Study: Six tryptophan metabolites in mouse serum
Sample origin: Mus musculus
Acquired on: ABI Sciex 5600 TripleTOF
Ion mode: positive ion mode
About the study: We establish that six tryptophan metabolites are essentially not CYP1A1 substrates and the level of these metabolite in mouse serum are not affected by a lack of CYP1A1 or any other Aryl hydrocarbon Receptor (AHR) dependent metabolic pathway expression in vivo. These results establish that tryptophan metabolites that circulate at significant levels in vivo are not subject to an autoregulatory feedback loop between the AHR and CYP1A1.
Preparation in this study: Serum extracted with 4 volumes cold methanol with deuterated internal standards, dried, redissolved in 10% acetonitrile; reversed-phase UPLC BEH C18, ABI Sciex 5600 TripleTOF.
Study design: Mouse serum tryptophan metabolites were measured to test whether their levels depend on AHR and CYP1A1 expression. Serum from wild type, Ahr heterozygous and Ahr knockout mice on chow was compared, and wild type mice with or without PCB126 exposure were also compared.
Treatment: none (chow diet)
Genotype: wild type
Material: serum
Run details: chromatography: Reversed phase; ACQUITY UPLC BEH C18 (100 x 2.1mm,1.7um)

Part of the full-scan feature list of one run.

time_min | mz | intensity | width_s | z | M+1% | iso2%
16.71 | 337.2726 | 8.7e3 | 10 | - | - | -
16.71 | 815.6846 | 2.8e3 | 88 | - | - | -
16.79 | 398.3379 | 3.9e3 | 85 | 2 | 44 | -
16.84 | 805.5496 | 1.9e4 | 62 | - | - | -
16.84 | 813.6779 | 1.6e4 | 93 | 1 | 54 | -
16.84 | 367.1865 | 5.2e3 | 10 | - | - | -
16.84 | 848.5488 | 1.8e3 | 41 | 1 | 56 | -
16.84 | 812.6037 | 1.7e3 | 44 | - | - | -
16.84 | 853.5473 | 1.4e3 | 54 | - | - | -
16.88 | 831.5649 | 7.7e3 | 98 | - | - | -
16.88 | 706.4606 | 2.9e3 | 8 | - | - | -
16.88 | 487.3572 | 2.4e3 | 18 | 1 | 32 | -
16.88 | 778.5273 | 1.7e3 | 31 | - | - | -
16.88 | 822.5498 | 1.4e3 | 73 | - | - | -
16.92 | 443.3310 | 5.2e3 | 18 | - | - | -
16.92 | 399.3049 | 3.1e3 | 18 | - | - | -
16.92 | 429.3695 | 1.8e3 | 78 | 1 | 37 | -
16.97 | 731.6002 | 2.1e3 | 83 | - | - | -
16.97 | 758.6316 | 1.8e3 | 18 | - | - | -
16.97 | 823.5317 | 1.6e3 | 23 | - | - | -
17.05 | 538.3827 | 4.3e4 | 10 | 1 | 35 | -
17.05 | 622.4035 | 1.5e3 | 10 | - | - | -
17.14 | 745.5512 | 2.8e3 | 80 | 1 | 43 | -
17.14 | 256.2613 | 2.1e3 | 8 | - | - | -
17.18 | 789.5473 | 1.4e3 | 16 | - | - | -
17.22 | 329.2454 | 1.1e5 | 10 | 1 | 28 | 3
17.22 | 830.5610 | 1.5e4 | 91 | - | - | -
17.22 | 385.1645 | 5.5e3 | 10 | - | - | -
17.22 | 311.2349 | 5.3e3 | 10 | - | - | -
17.22 | 305.2452 | 2.3e3 | 10 | - | - | -
17.22 | 793.5781 | 2.2e3 | 31 | - | - | -
17.22 | 387.1605 | 2.1e3 | 10 | - | - | -
17.27 | 814.6269 | 7.6e3 | 104 | - | - | -
17.27 | 812.5359 | 2.5e3 | 31 | 1 | 57 | -
17.27 | 754.5314 | 1.9e3 | 54 | 1 | 61 | -
17.31 | 338.3395 | 3.8e4 | 23 | 1 | 24 | 3
17.31 | 852.5449 | 2.2e3 | 62 | - | - | -
17.35 | 255.2305 | 1.3e4 | 10 | 1 | 22 | -
17.35 | 237.2196 | 7.1e3 | 10 | 1 | 15 | -
17.35 | 744.5482 | 6.8e3 | 75 | - | - | -
17.35 | 352.1759 | 3.5e3 | 8 | - | - | -
17.35 | 770.5642 | 2.9e3 | 85 | - | - | -
17.35 | 311.1494 | 1.7e3 | 8 | - | - | -
17.35 | 772.5470 | 1.4e3 | 39 | 1 | 75 | -
17.48 | 694.4597 | 2.8e3 | 8 | 1 | 56 | -
17.57 | 576.3273 | 2.6e3 | 13 | 1 | 42 | -
17.61 | 580.4292 | 2.6e3 | 21 | 1 | 40 | -
17.66 | 269.2240 | 3.0e3 | 13 | 1 | 20 | -
17.74 | 305.2459 | 6.1e4 | 10 | 1 | 25 | -
17.74 | 287.2352 | 5.2e3 | 10 | - | - | -
17.74 | 361.1654 | 5.1e3 | 10 | 1 | 20 | 33
17.79 | 809.5815 | 2.2e4 | 179 | - | - | -
17.83 | 663.4490 | 1.5e3 | 67 | - | - | -
17.96 | 846.5440 | 1.4e3 | 44 | - | - | -
18.04 | 637.3042 | 2.6e3 | 13 | 1 | 45 | -
18.09 | 659.2813 | 2.9e3 | 10 | - | - | -
18.13 | 808.5774 | 5.9e4 | 166 | - | - | -
18.13 | 788.6107 | 4.5e4 | 132 | 1 | 53 | 11
18.13 | 756.5484 | 4.3e4 | 54 | 1 | 45 | -
18.13 | 832.5783 | 3.1e4 | 104 | 1 | 58 | 17
18.13 | 810.5876 | 1.2e4 | 106 | 1 | 39 | -
18.13 | 790.5599 | 6.6e3 | 75 | - | - | -
18.13 | 818.5765 | 3.4e3 | 75 | 1 | 43 | 83
18.13 | 826.5295 | 2.6e3 | 26 | 1 | 67 | -
18.13 | 838.6256 | 2.4e3 | 52 | 1 | 65 | -
18.13 | 819.5666 | 1.9e3 | 23 | - | - | -
18.13 | 685.4297 | 1.7e3 | 28 | - | - | -
18.13 | 822.5867 | 1.7e3 | 13 | - | - | -
18.13 | 812.5317 | 1.7e3 | 31 | - | - | -
18.17 | 780.5464 | 7.3e4 | 13 | 1 | 46 | -
18.17 | 281.2461 | 6.6e4 | 10 | 1 | 16 | 3
18.17 | 369.3498 | 4.6e4 | 36 | 1 | 33 | 4
18.17 | 263.2355 | 3.7e4 | 10 | 1 | 20 | -
18.17 | 828.5448 | 2.5e4 | 16 | 1 | 52 | -
18.17 | 337.1653 | 1.4e4 | 13 | 1 | 24 | 40
18.17 | 778.5303 | 1.3e4 | 16 | 1 | 53 | -
18.17 | 854.5611 | 1.1e4 | 21 | 1 | 53 | 21
18.17 | 792.5819 | 8.4e3 | 39 | 1 | 54 | 31
18.17 | 786.5873 | 5.4e3 | 75 | 1 | 32 | -
18.17 | 245.2255 | 5.0e3 | 10 | - | - | -
18.17 | 766.5495 | 4.7e3 | 109 | - | - | -
18.17 | 815.6293 | 3.6e3 | 88 | 1 | 31 | -
18.17 | 614.3955 | 2.5e3 | 13 | - | - | -
18.17 | 848.5584 | 2.3e3 | 28 | - | - | -
18.17 | 802.5321 | 2.2e3 | 16 | - | - | -
18.17 | 835.6579 | 2.2e3 | 10 | 1 | 76 | -
18.17 | 740.5162 | 2.2e3 | 96 | - | - | -
18.17 | 787.6623 | 2.0e3 | 26 | - | - | -
18.17 | 796.5354 | 1.9e3 | 13 | - | - | -
18.17 | 816.5659 | 1.9e3 | 85 | - | - | -
18.17 | 606.4452 | 1.6e3 | 16 | - | - | -
18.17 | 225.1829 | 1.6e3 | 13 | - | - | -
18.17 | 708.5053 | 1.6e3 | 41 | - | - | -
18.17 | 816.5434 | 1.5e3 | 26 | - | - | -
18.22 | 331.2620 | 1.7e4 | 10 | 1 | 24 | -
18.22 | 313.2711 | 2.5e3 | 10 | - | - | -
18.22 | 872.5599 | 1.9e3 | 18 | - | - | -
18.22 | 822.5523 | 1.8e3 | 60 | - | - | -
18.22 | 798.5450 | 1.7e3 | 18 | - | - | -
18.22 | 771.6031 | 1.7e3 | 36 | 1 | 60 | -
